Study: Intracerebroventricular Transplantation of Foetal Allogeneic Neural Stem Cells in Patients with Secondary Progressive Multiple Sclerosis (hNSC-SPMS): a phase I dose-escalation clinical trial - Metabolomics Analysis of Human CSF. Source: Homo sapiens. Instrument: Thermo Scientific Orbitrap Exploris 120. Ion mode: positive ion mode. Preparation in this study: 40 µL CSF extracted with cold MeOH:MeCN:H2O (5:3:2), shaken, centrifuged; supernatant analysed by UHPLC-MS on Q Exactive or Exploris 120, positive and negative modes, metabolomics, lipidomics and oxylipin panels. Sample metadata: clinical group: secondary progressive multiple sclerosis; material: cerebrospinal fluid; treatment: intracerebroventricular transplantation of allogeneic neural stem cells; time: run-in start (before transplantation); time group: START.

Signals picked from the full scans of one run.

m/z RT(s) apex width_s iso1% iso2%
170.9610 233 1.0e5 2 - -
891.7797 234 4.1e5 3 - -
891.5131 234 3.4e5 2 - -
954.1928 234 2.8e5 5 - -
891.7134 234 2.7e5 3 - -
891.3101 234 2.4e5 4 - -
882.4097 234 1.8e5 5 - -
955.3353 234 4.8e5 1 - -
174.9534 234 4.6e5 4 - -
955.1918 234 3.0e5 2 - -
318.8866 234 2.9e5 4 - -
834.8561 234 1.9e5 2 - -
786.8071 234 1.9e5 3 - -
786.6912 234 1.8e5 3 - -
131.9298 234 1.7e5 4 - -
203.0810 234 2.0e5 6 - -
786.0442 234 1.6e5 2 - -
955.0488 234 1.6e5 3 - -
890.2455 234 1.4e5 2 182 -
954.1191 234 1.2e5 2 - -
891.6470 234 4.0e5 2 - -
83.0605 234 1.8e5 19 - -
890.3809 234 1.6e5 3 - -
199.0294 234 1.6e5 15 - -
934.0803 234 1.5e5 2 - -
882.6334 234 1.4e5 3 - -
213.9829 234 1.4e5 2 - -
835.9184 235 5.6e5 2 - -
282.9104 235 2.5e5 6 - -
98.0162 235 1.1e5 4 - -
891.3794 235 2.8e5 2 - -
794.1197 235 2.5e5 2 - -
954.0478 235 2.4e5 3 - -
835.9804 235 2.0e5 6 - -
120.0256 235 1.0e5 5 - -
836.0737 235 2.6e5 3 - -
756.4962 235 2.1e5 2 - -
953.9043 235 1.4e5 4 - -
834.9198 235 1.3e5 3 - -
835.1699 235 1.3e5 4 - -
123.9644 235 1.0e5 6 - -
241.8839 235 9.2e4 2 - -
121.9580 235 8.5e4 6 - -
757.1538 236 1.6e5 2 - -
333.0472 236 8.6e4 1 - -
835.8587 236 3.5e5 3 - -
882.2426 236 1.4e5 2 - -
112.5194 236 3.3e5 2 - -
882.5224 236 1.5e5 2 - -
722.1566 236 1.5e5 3 - -
411.0938 236 1.0e5 9 - -
649.1244 237 1.0e5 5 - -
103.9556 237 8.1e4 6 - -
557.1733 237 7.0e4 13 - -
934.1993 237 6.5e4 1 - -
890.4462 237 2.1e5 2 - -
140.0683 237 1.9e5 14 - -
836.1712 237 1.8e5 1 - -
890.6489 237 1.5e5 2 - -
891.7797 237 1.3e5 5 - -
110.5417 237 1.0e5 11 - -
147.9837 237 6.6e4 4 - -
555.1764 238 2.9e5 45 - -
113.5175 238 1.8e5 10 - -
93.0042 238 1.7e5 18 - -
535.1707 238 1.1e5 2 - -
107.5175 238 7.9e4 3 - -
114.5585 238 5.8e4 3 - -
890.3801 238 2.0e5 2 - -
955.3358 238 1.7e5 2 - -
786.7473 238 1.5e5 2 - -
114.5166 238 1.2e5 10 - -
636.1494 238 7.3e4 3 - -
213.9829 238 6.6e4 3 - -
112.5196 238 2.7e5 3 - -
786.9836 238 1.1e5 4 - -
101.0114 238 5.1e4 2 - -
145.0353 238 2.5e5 27 - -
891.6474 239 1.7e5 4 - -
953.8345 239 7.5e4 2 - -
142.9620 239 6.5e4 4 - -
141.9951 239 4.3e4 3 - -
836.1710 239 7.8e4 2 - -
501.0869 239 7.6e4 8 - -
954.9048 239 6.3e4 2 - -
102.0096 240 1.3e5 14 - -
786.6902 240 8.4e4 2 - -
143.9968 240 5.4e4 19 - -
119.5158 240 4.9e4 3 - -
119.0294 240 8.7e4 2 - -
955.2648 240 8.4e4 2 - -
539.1470 240 7.5e4 5 - -
78.9990 240 5.7e4 7 - -
161.9696 240 5.2e4 2 - -
183.0215 240 5.0e4 2 - -
248.0590 240 4.6e4 7 - -
89.0109 240 4.6e4 4 - -
112.5197 240 2.0e5 2 - -
786.8067 240 1.2e5 2 - -
94.5469 240 8.9e4 5 - -
165.9942 240 4.4e4 7 - -
157.9738 240 4.2e4 2 - -
94.0034 241 8.0e4 10 - -
92.5035 241 4.9e4 3 - -
890.5130 241 1.0e5 4 - -
241.8839 241 5.1e4 3 - -
954.9762 241 5.9e4 2 - -
96.9610 241 3.9e4 2 - -
786.9257 242 9.7e4 2 - -
87.0918 242 7.0e4 24 - -
114.0216 242 4.6e4 6 - -
670.1749 242 4.0e4 7 - -
834.9190 242 6.1e4 2 - -
213.9829 242 4.1e4 3 - -
112.5197 243 1.7e5 5 - -
955.0488 243 8.3e4 2 - -
221.0346 243 5.4e4 7 - -
201.9836 243 5.3e4 10 - -
297.0371 243 3.9e4 4 - -
119.0294 243 5.4e4 4 - -
103.0086 244 5.7e4 5 - -
704.2122 244 4.2e4 16 - -
197.9925 244 4.7e4 22 - -
596.1561 244 6.2e4 12 - -
217.9985 244 3.9e4 17 - -
159.0062 244 4.0e4 15 - -
430.0887 245 4.8e4 9 - -
537.1666 245 4.1e4 9 - -
91.0087 245 4.7e4 7 - -
191.0012 245 4.5e4 4 - -
107.5176 245 4.0e4 7 - -
304.8919 245 5.8e4 10 - -
74.0600 245 4.7e4 5 - -
200.9911 245 3.9e4 3 - -
73.0465 246 5.4e4 40 - -
174.9567 246 4.2e4 13 - -
98.0161 246 4.2e4 2 - -
119.0294 247 5.4e4 2 - -
147.9705 247 6.2e4 6 - -
227.9828 247 8.0e4 22 - -
172.9960 248 3.9e4 4 - -
102.5529 248 4.4e4 20 - -
343.2480 248 3.8e4 26 - -
631.1929 248 5.9e4 13 - -
104.0305 248 3.8e4 5 - -
68.9935 249 2.1e5 8 - -
173.9886 249 6.3e4 16 - -
200.9911 249 3.8e4 5 - -
94.5468 252 4.9e4 6 - -
119.0295 252 4.1e4 12 - -
112.5198 253 1.1e5 4 - -
157.9885 254 8.2e4 33 - -
112.5197 256 9.3e4 2 - -
116.9621 257 4.7e4 37 - -
183.9883 258 3.9e4 5 - -
112.5198 262 7.5e4 11 - -
90.0085 274 1.2e5 12 - -
112.5198 275 4.9e4 8 - -
99.0138 278 2.1e5 1 - -
99.0139 279 2.5e5 3 - -
110.5218 279 9.3e4 2 - -
112.5197 280 4.0e4 2 - -
110.5218 281 8.3e4 1 - -
99.0138 282 2.4e5 1 - -
110.5219 285 7.5e4 3 - -
99.0138 286 2.0e5 3 - -
90.0085 286 1.0e5 3 - -
99.0138 288 1.7e5 1 - -
110.5218 288 5.4e4 1 - -
99.0138 290 2.0e5 2 - -
110.5218 290 6.9e4 3 - -
254.3779 291 4.0e4 4 - -
99.0139 291 2.1e5 3 - -
110.5218 293 6.1e4 2 - -
99.0138 294 2.0e5 2 - -
110.5218 295 6.0e4 1 - -
101.0599 298 3.8e4 4 - -
